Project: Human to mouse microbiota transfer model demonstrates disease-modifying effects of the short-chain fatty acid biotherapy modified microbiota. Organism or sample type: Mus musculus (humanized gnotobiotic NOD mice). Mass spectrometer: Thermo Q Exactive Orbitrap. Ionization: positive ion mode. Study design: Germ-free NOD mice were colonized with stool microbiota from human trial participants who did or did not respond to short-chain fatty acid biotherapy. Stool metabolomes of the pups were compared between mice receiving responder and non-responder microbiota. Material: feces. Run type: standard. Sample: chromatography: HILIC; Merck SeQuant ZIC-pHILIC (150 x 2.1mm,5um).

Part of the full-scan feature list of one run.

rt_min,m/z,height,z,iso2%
7.24,163.0758,5.9e5,-,-
7.25,309.1200,1.8e6,-,-
7.25,283.1748,9.7e5,-,-
7.36,234.9181,1.4e6,-,-
7.41,274.9106,7.0e5,-,-
7.43,320.1606,6.4e5,-,-
7.63,154.0978,2.0e7,1,-
7.63,123.0555,4.1e6,-,-
7.63,219.1134,3.0e6,-,-
7.63,112.0871,2.5e6,-,-
7.63,98.0714,2.3e6,-,-
7.63,156.0771,1.2e6,-,-
7.63,151.0977,1.0e6,-,-
7.63,114.0664,8.1e5,-,-
7.63,128.0820,8.0e5,-,-
7.63,599.4025,7.6e5,-,-
7.63,195.1233,7.4e5,-,-
7.63,145.0974,7.1e5,-,-
7.63,165.0781,6.5e5,-,-
7.65,139.0505,1.0e6,1,-
7.65,121.0399,6.9e5,-,-
7.78,104.0707,1.1e6,-,-
7.78,202.1808,1.1e6,1,-
7.83,134.0815,2.9e6,1,-
7.86,124.0395,1.1e6,-,-
8.12,232.1547,7.6e5,1,-
8.12,144.0812,6.0e5,1,-
8.24,116.0708,1.6e6,1,-
8.24,104.0707,1.3e6,-,-
8.28,244.0809,6.4e5,-,-
8.29,222.0991,3.3e6,1,-
8.31,154.0978,2.1e6,-,-
8.31,117.0661,7.2e5,-,-
8.31,140.0822,6.4e5,-,-
8.32,88.0213,6.2e5,-,-
8.35,162.0401,7.6e5,-,-
8.42,150.0776,6.8e5,-,-
8.49,191.0816,1.5e6,-,-
8.49,275.0053,1.1e6,-,-
8.51,234.0775,3.8e6,-,-
8.51,250.0514,1.6e6,-,-
8.51,191.0253,1.6e6,-,-
8.51,276.7283,1.5e6,-,-
8.51,447.0364,1.3e6,1,-
8.51,340.9769,7.2e5,-,-
8.53,88.0213,3.5e6,-,-
8.53,381.0900,2.9e6,1,11
8.53,193.0619,7.8e5,1,-
8.53,402.1365,7.3e5,-,-
8.54,191.0489,2.7e8,1,4
8.54,425.0545,1.0e6,1,-
8.54,403.0718,7.9e5,-,-
8.56,213.0309,1.1e7,1,4
8.56,229.0048,2.1e6,-,-
8.57,235.0128,3.0e6,1,-
8.57,174.0223,2.6e6,1,-
8.57,191.0308,2.1e6,-,-
8.57,191.0633,1.6e6,-,-
8.59,194.0485,8.7e5,-,-
8.60,290.1536,2.5e6,-,-
8.62,194.0852,8.3e5,-,-
8.63,331.2544,6.2e5,-,-
8.65,134.0272,9.0e5,-,-
8.79,100.0994,8.1e5,-,-
8.82,219.0770,6.1e5,1,-
8.87,100.1051,8.5e5,-,-
8.89,304.1395,2.5e6,1,-
8.97,130.1593,1.5e7,-,-
8.97,100.1014,1.5e6,-,-
9.06,131.1626,1.3e6,-,-
9.13,150.1128,4.3e6,1,-
9.13,100.1052,1.3e6,-,-
9.13,100.0994,1.1e6,-,-
9.14,100.1252,1.3e6,-,-
9.17,100.1209,1.0e6,-,-
9.22,282.1201,2.7e6,1,-
9.25,136.0621,1.2e7,1,-
9.29,373.2336,1.6e7,-,-
9.30,100.0989,9.6e5,-,-
9.33,374.2371,3.5e6,1,-
9.37,141.1138,3.6e6,-,-
9.38,282.1200,2.6e6,-,-
9.38,472.3382,1.4e6,1,-
9.41,100.1176,2.0e6,-,-
9.41,100.1053,1.9e6,-,-
9.43,101.1155,1.5e7,-,-
9.46,100.1393,6.4e5,-,-
9.48,100.1190,2.6e6,1,-
9.48,196.0835,9.4e5,-,-
9.49,100.1060,1.9e6,-,-
9.51,100.1253,1.4e6,-,-
9.51,203.0532,1.2e6,-,-
9.53,100.1231,2.4e6,-,-
9.53,100.1024,1.7e6,-,-
9.54,100.0858,6.9e5,-,-
9.57,349.2650,1.1e6,2,-
9.57,101.1092,8.7e5,-,-
9.59,100.1122,2.2e8,-,-
9.61,326.2807,7.9e5,1,-
9.67,311.2002,1.5e6,-,-
9.68,100.1370,5.9e5,-,-
9.80,100.1067,1.4e6,-,-
9.80,101.1092,8.5e5,-,-
9.80,100.1394,6.7e5,-,-
9.84,100.1056,1.7e6,-,-
9.89,100.1237,2.2e6,1,-
10.00,100.0991,1.1e6,-,-
10.05,100.1004,1.1e6,-,-
10.05,97.9915,9.8e5,-,-
10.07,100.1058,1.0e6,-,-
10.07,190.1080,7.0e5,-,-
10.08,171.1132,3.5e6,-,-
10.19,100.1014,1.3e6,-,-
10.29,100.1228,8.9e5,-,-
10.53,130.0502,3.6e6,1,-
10.59,239.1065,5.6e6,1,4
10.65,104.0707,1.8e6,-,-
10.73,192.1388,1.8e7,1,1
10.84,323.0910,1.0e6,1,-
10.89,102.0551,6.4e5,-,-
10.89,120.0658,6.3e5,-,-
10.90,162.0765,1.2e7,1,1
10.90,250.0515,1.2e6,1,12
10.90,184.0586,1.1e6,-,-
10.92,234.9958,9.5e5,-,-
10.92,290.1241,5.9e5,1,-
10.94,182.0678,7.4e6,1,-
10.95,213.0139,7.4e5,-,-
11.01,164.0571,3.4e6,1,-
11.01,186.0392,3.3e6,-,-
11.01,207.0440,6.5e5,-,-
11.01,126.0777,6.2e5,-,-
11.06,118.0864,2.3e6,1,-
11.20,97.9915,1.1e6,-,-
11.25,139.0505,2.5e6,1,-
11.25,222.0990,1.8e6,-,-
11.30,97.9914,1.1e6,-,-
11.39,175.1082,2.1e6,1,-
11.49,138.0553,3.0e6,1,-
11.55,127.0729,1.7e6,-,-
11.62,97.9914,1.1e6,-,-
11.65,155.0543,1.6e6,-,-
11.65,262.1077,8.7e5,1,-
11.65,154.0727,7.8e5,-,-
11.68,97.9914,1.1e6,-,-
11.69,187.0582,1.5e7,1,-
11.69,203.0322,7.9e5,-,-
11.74,212.1289,8.0e5,-,-
11.77,164.0923,1.0e6,-,-
11.84,212.1168,6.8e5,-,-
11.87,97.9914,1.2e6,-,-
11.89,224.1287,2.4e6,-,-
11.92,234.0775,9.5e6,-,-
11.93,212.0956,8.4e7,-,-
11.96,118.0865,3.2e7,1,1
11.96,235.0813,8.1e5,-,-
11.98,213.0993,6.4e6,1,5
12.01,214.0913,3.7e6,-,-
12.07,178.1231,9.2e5,-,-
12.07,168.0656,8.4e5,1,-
12.09,104.0708,2.4e6,-,-
12.12,186.0766,3.9e6,1,-
12.14,97.9914,1.3e6,-,-
12.14,212.0743,6.2e5,-,-
12.15,182.0678,3.0e6,1,-
12.15,205.0907,1.2e6,1,-
12.17,244.0796,1.7e7,1,-
12.17,164.0713,1.4e6,-,-
12.20,204.0872,1.3e7,-,-
12.20,222.0978,3.8e6,-,-
12.20,138.0553,2.6e6,1,-
12.22,194.1182,3.1e6,-,-
12.23,126.0552,1.5e6,1,-
12.23,97.9915,1.3e6,-,-
12.26,260.0535,2.3e6,-,-
12.34,318.9005,8.0e5,-,-
12.36,147.0768,2.5e6,-,-
12.39,212.0611,6.7e5,-,-
12.45,100.1122,3.6e6,-,-
12.45,97.9915,1.4e6,-,-
12.56,97.9915,1.6e6,-,-
12.70,116.0708,1.8e6,-,-
12.74,166.0867,2.5e7,1,-
12.74,128.9537,9.7e6,-,-
12.74,186.0531,1.5e6,-,-
12.74,351.7524,9.1e5,-,-
12.75,234.9183,2.0e6,-,-
12.80,168.9465,1.8e6,-,-
12.82,274.9107,1.2e6,-,-
12.86,173.0425,2.0e6,-,-
12.86,340.8819,6.9e5,-,-
12.86,296.9186,6.4e5,-,-
13.00,100.1122,2.5e6,-,-
13.00,262.1078,7.8e5,-,-
13.26,104.0708,2.0e6,-,-
13.29,351.2509,2.1e6,-,-
13.37,100.1122,1.7e6,-,-
13.46,475.3260,7.5e5,-,-
13.62,217.0688,2.7e7,1,1
13.62,212.1128,4.8e6,1,2
13.62,411.1478,7.3e5,1,-
13.65,258.0954,2.3e6,1,-
13.65,233.0428,1.5e6,-,-
13.91,100.1121,1.4e6,-,-
13.92,150.0553,6.0e6,-,-
14.00,90.0551,2.9e6,1,-
14.02,104.0708,9.0e6,1,-
14.10,258.1105,1.0e6,1,-
14.15,137.0600,1.8e6,1,-
14.24,152.0710,2.4e6,-,-
14.24,154.0866,1.6e6,-,-
14.30,169.0476,1.3e6,-,-
14.30,147.0656,6.5e5,-,-
14.32,129.0549,1.5e6,1,-
14.35,213.0116,7.6e5,-,-
14.54,154.0503,1.1e6,1,-
14.62,130.1594,2.5e6,-,-
14.68,96.9575,5.8e5,-,-
14.86,267.0981,2.5e7,1,1
14.86,120.0445,4.7e6,1,-
14.86,289.0801,2.0e6,1,-
14.94,198.9961,5.9e5,-,-
14.95,250.0515,2.1e6,-,-
15.03,204.0662,1.2e6,1,-
15.05,221.0926,3.4e6,1,-
15.08,120.0658,1.6e6,-,-
15.32,268.8937,1.2e6,-,-
15.38,104.0708,1.4e6,1,-
15.41,122.0814,4.6e6,1,-
15.81,96.9575,6.3e5,-,-
15.89,290.0887,7.1e5,-,-
15.91,360.1505,7.0e5,-,-
15.91,365.1061,6.7e5,1,-
15.92,310.0756,6.3e5,-,-
15.96,288.0936,8.8e6,1,-
16.10,194.0454,1.3e6,-,-
16.18,210.0767,8.8e5,-,-
16.53,144.9278,1.2e6,-,-
16.76,372.5454,1.9e6,2,-
16.84,744.0837,1.1e6,-,-
17.03,276.1082,4.7e6,1,-
17.03,388.1903,9.3e5,-,-
17.11,96.9574,6.6e5,-,-
17.20,178.1061,2.3e6,-,-
17.25,161.0794,5.4e6,1,-
17.31,134.0451,1.1e6,-,-
17.34,160.0761,5.0e7,-,-
17.34,177.1027,2.1e7,-,-
17.98,202.9222,1.6e6,-,-
17.98,162.9295,1.5e6,-,-
18.03,100.1120,6.1e5,-,-
18.70,262.8883,8.6e5,-,-
18.75,164.9209,1.2e6,-,-
18.75,218.9751,6.8e5,-,-
18.80,142.9389,1.4e6,-,-
18.89,106.0864,8.5e5,-,-
19.62,96.9574,6.7e5,-,-
19.63,340.2598,4.6e7,2,-
19.95,341.7644,9.0e5,-,-
20.06,96.9574,6.1e5,-,-
20.11,268.8937,7.1e5,-,-
20.17,89.0710,6.7e5,-,-
20.25,202.9222,1.2e6,-,-
20.27,89.0710,7.2e5,-,-
20.35,89.0710,6.6e5,-,-
20.41,89.0711,6.2e5,-,-
20.46,162.9295,1.3e6,-,-
20.59,89.0710,7.5e5,-,-
20.62,146.1655,1.3e6,-,-
20.73,104.1071,1.8e6,1,-
20.73,89.0710,7.8e5,-,-
20.81,89.0710,7.4e5,-,-
20.88,203.1509,6.7e5,1,-
20.93,89.0711,8.5e5,-,-
21.23,89.0711,6.9e5,-,-
21.49,123.0405,2.1e6,-,-
21.54,89.0711,6.1e5,-,-
21.56,139.0182,4.0e6,-,-
21.56,137.9842,6.5e5,-,-
23.07,168.1023,7.0e6,1,-
23.08,150.0917,2.6e7,1,-
24.52,212.0873,8.8e5,-,-
26.09,104.0708,7.1e5,-,-
26.35,97.9915,5.0e6,-,-
26.35,130.9331,7.8e5,-,-
26.67,96.9574,8.5e5,-,-
26.69,212.0617,6.1e5,-,-
26.93,250.0515,1.6e6,-,-
27.06,333.1469,1.1e6,1,-
27.08,234.0775,5.0e6,-,-
27.09,317.1726,3.6e6,1,3
27.11,221.1177,1.5e6,1,-
27.11,140.9974,9.7e5,-,-
27.12,165.0551,3.1e6,1,-
27.12,161.0965,2.6e6,1,-
27.12,183.0657,2.3e6,1,-
27.12,277.1802,1.5e6,1,-
27.12,312.2174,1.3e6,1,-
27.12,203.1074,1.2e6,1,-
27.12,212.1168,6.7e5,-,-
27.12,212.0790,6.6e5,-,-
27.14,196.9550,2.0e6,-,-
27.14,294.2067,1.5e6,1,-
27.14,296.2225,1.5e6,1,-
27.14,104.0708,1.1e6,-,-
27.14,123.0443,8.5e5,-,-
27.16,102.0915,2.5e6,1,-
27.16,103.0867,6.9e5,-,-
27.17,212.0955,1.0e8,1,4
27.17,274.9323,1.3e6,-,-
27.17,101.0711,6.7e5,-,-
27.17,119.0817,6.1e5,-,-
27.17,269.9770,6.1e5,-,-
27.19,171.1132,3.0e6,-,-
27.19,313.9841,8.8e5,-,-
27.25,194.0852,8.6e5,-,-
27.25,276.1616,6.0e5,-,-
27.26,150.0553,7.6e5,-,-
27.26,212.1122,5.9e5,-,-
27.31,349.2651,1.3e6,2,-
27.34,131.1182,6.9e5,-,-
27.36,194.1182,2.4e6,-,-
27.37,271.2020,6.6e5,-,-
27.39,462.3507,1.2e6,-,-
27.39,329.0060,9.1e5,-,-
27.40,177.0551,4.0e6,-,-
27.40,343.1543,2.7e6,1,-
27.40,240.1319,1.9e6,-,-
27.40,340.3277,1.4e6,-,-
27.40,199.1699,1.2e6,-,-
27.40,304.2486,1.2e6,-,-
27.40,197.1292,1.2e6,-,-
27.40,164.0792,1.1e6,-,-
27.40,327.0087,9.2e5,-,-
27.40,130.1229,8.0e5,-,-
27.40,116.1072,7.1e5,-,-
27.40,224.1650,6.8e5,-,-
27.40,432.8857,6.3e5,-,-
27.40,270.2436,5.9e5,-,-
27.42,279.1593,3.9e6,1,-
27.42,192.1388,1.6e6,-,-
27.42,295.2381,1.0e6,-,-
27.42,338.3420,1.0e6,-,-
27.42,340.7178,9.9e5,-,-
27.42,228.1498,7.8e5,-,-
27.42,313.1760,7.7e5,-,-
27.42,447.9160,7.1e5,-,-
27.42,292.1907,7.1e5,-,-
27.42,159.1577,6.4e5,-,-
27.42,379.2378,6.0e5,-,-
27.42,430.8880,6.0e5,-,-
27.43,149.0236,4.8e6,1,-
27.43,144.1386,3.8e6,1,-
27.43,223.0971,3.6e6,1,-
27.43,238.1444,1.5e6,-,-
27.43,234.1855,1.4e6,-,-
27.43,343.2951,1.4e6,-,-
27.43,253.1916,1.3e6,-,-
27.43,207.1596,1.3e6,-,-
27.43,256.1549,1.2e6,-,-
27.43,163.1332,7.3e5,-,-
27.43,216.1962,7.2e5,-,-
27.43,111.1170,6.0e5,-,-
27.45,276.1962,4.9e7,1,-
27.45,220.1336,2.1e6,-,-
27.45,393.3123,1.4e6,1,-
27.45,155.1182,1.3e6,-,-
27.45,272.2590,1.3e6,-,-
27.45,243.2070,1.1e6,-,-
27.45,365.2070,1.1e6,-,-
27.45,201.2048,1.1e6,-,-
27.45,254.1753,1.1e6,-,-
27.45,149.1175,1.0e6,-,-
27.45,208.1701,1.0e6,-,-
27.45,129.1025,8.6e5,-,-
27.45,253.1798,8.3e5,-,-
27.45,105.0337,6.7e5,-,-
27.45,214.1807,6.5e5,-,-
27.45,113.0711,6.3e5,-,-
27.45,249.2063,6.0e5,-,-
27.46,340.2597,4.1e8,2,-
27.46,453.3442,2.4e8,1,4
27.46,227.1758,1.3e8,1,-
27.46,470.3708,4.8e7,1,5
27.46,239.1283,1.2e7,-,-
27.46,163.0757,9.7e6,-,-
27.46,453.8457,6.8e6,-,-
27.46,400.2445,5.2e6,-,-
27.46,497.3380,4.9e6,1,-
27.46,278.2131,3.8e6,1,-
27.46,172.1336,2.5e6,-,-
27.46,85.0640,1.3e6,-,-
27.46,212.1649,1.2e6,-,-
27.46,234.1340,1.2e6,-,-
27.46,100.1125,9.6e5,-,-
27.46,384.2214,9.2e5,-,-
27.46,353.2071,8.4e5,-,-
27.46,249.1852,8.4e5,-,-
27.46,156.1022,7.9e5,-,-
27.46,370.2334,7.0e5,-,-
